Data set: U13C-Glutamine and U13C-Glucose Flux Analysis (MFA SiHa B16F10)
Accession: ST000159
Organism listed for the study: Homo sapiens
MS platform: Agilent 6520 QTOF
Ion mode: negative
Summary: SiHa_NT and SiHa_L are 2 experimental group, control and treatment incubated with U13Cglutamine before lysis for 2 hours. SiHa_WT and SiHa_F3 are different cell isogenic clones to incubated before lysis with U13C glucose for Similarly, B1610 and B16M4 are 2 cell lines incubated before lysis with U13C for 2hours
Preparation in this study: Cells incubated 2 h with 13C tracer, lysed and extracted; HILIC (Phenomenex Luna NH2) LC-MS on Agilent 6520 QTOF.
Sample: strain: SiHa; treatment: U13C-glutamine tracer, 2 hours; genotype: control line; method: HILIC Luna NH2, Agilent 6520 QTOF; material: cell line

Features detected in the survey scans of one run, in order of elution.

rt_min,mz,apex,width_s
9.20,958.971,1.3e3,52
9.22,399.110,1.1e3,12
9.22,115.022,9.7e2,6
9.24,265.995,1.7e3,53
9.24,276.050,1.5e3,15
9.24,290.067,1.3e3,6
9.24,316.075,1.1e3,9
9.24,333.102,1.0e3,15
9.24,540.140,9.0e2,21
9.24,751.541,9.0e2,23
9.25,317.096,1.6e3,20
9.25,271.153,1.1e3,51
9.25,223.049,1.0e3,4
9.25,464.298,1.0e3,15
9.27,221.049,2.3e3,16
9.27,368.244,1.6e3,46
9.27,263.159,1.4e3,19
9.27,297.027,1.2e3,13
9.27,809.566,1.1e3,50
9.29,539.138,3.0e3,33
9.29,258.919,3.0e3,53
9.29,174.087,2.5e3,42
9.29,796.546,2.1e3,66
9.29,120.039,1.5e3,29
9.29,768.540,1.4e3,40
9.29,312.906,1.2e3,32
9.30,218.101,1.2e3,9
9.30,283.027,9.0e2,24
9.32,541.136,1.2e3,36
9.32,271.156,1.1e3,8
9.32,343.105,8.9e2,10
9.34,388.129,2.3e3,32
9.34,390.128,1.3e3,34
9.34,333.107,1.0e3,9
9.34,257.921,8.9e2,28
9.35,208.933,2.5e3,60
9.35,330.917,1.6e3,32
9.35,128.036,1.5e3,11
9.35,319.005,1.0e3,5
9.35,413.123,9.1e2,28
